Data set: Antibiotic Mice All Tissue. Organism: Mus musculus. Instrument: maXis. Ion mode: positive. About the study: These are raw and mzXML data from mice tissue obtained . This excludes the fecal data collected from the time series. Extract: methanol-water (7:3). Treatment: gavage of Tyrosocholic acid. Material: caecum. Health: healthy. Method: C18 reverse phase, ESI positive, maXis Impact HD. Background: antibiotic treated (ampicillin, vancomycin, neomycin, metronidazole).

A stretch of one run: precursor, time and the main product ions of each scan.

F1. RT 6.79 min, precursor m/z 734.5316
86.097	5
98.990	4
111.092	4
116.072	5
119.086	5
157.105	4
182.204	4
184.074	52
195.135	4
198.063	5
266.283	55
267.289	9
284.256	8
284.290	29
297.157	4
335.069	5
395.242	6
406.215	5
420.285	37
421.296	6
438.297	100
439.298	34
501.263	4
544.335	4

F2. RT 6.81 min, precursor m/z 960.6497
104.108	5
184.071	14
522.353	100
523.356	22
524.361	6

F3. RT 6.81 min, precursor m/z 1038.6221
104.106	15
155.112	6
169.032	6
184.069	19
206.095	6
213.163	5
266.282	8
267.277	6
284.285	7
285.297	10
327.289	6
438.295	100
439.301	33
440.301	7
460.147	7
522.300	16
522.352	60
524.359	7
544.327	29
545.298	8
545.331	10
601.345	6
603.425	7

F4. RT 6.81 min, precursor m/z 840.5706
104.108	44
112.087	5
136.081	4
141.104	4
184.073	11
187.107	5
195.077	6
255.200	5
469.200	4
485.263	19
486.263	8
522.360	7
544.278	5
544.336	100
545.340	21
546.348	7

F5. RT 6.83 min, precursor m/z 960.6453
104.109	10
105.111	4
184.073	18
279.227	4
504.345	3
522.353	100
523.357	26
524.362	6
544.341	4

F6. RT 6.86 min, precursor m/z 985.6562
104.107	8
184.075	13
522.354	100
523.358	27
524.362	4

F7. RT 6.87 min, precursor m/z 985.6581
104.106	6
184.070	12
504.360	3
522.353	100
523.357	26

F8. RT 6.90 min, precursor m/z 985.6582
104.108	8
184.075	12
464.311	26
480.343	8
481.344	3
482.361	5
502.333	4
522.353	100
523.359	34
524.366	3
983.732	6

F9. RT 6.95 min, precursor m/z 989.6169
104.105	8
198.049	3
278.227	3
292.305	6
341.301	16
354.315	4
421.265	4
446.319	5
464.311	100
465.317	32
466.321	6
480.342	5
508.307	9
522.349	11
523.363	8
526.311	14

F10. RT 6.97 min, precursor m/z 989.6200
98.986	6
106.047	6
172.998	4
292.297	5
310.305	10
310.336	5
341.306	10
342.304	6
354.305	6
421.267	15
464.316	100
465.313	18
466.318	11
508.310	8
522.351	11
523.357	5
526.315	13
548.263	4
906.006	6

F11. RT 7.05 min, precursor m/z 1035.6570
104.105	6
153.158	5
184.073	13
188.105	5
341.302	13
343.326	5
367.141	4
506.315	5
506.361	25
507.357	12
508.298	6
508.378	55
509.372	13
510.287	6
510.352	100
511.359	29
512.361	10
513.372	5
526.312	13
527.319	5
548.303	7
548.367	7
549.325	5
549.380	5
570.258	5
570.316	4
1033.442	5

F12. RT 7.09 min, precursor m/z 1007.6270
106.055	3
134.051	4
177.085	4
226.874	4
229.147	3
314.089	3
341.303	100
342.307	20
482.315	15
483.325	8
485.255	4
505.284	3
586.237	4
606.268	3
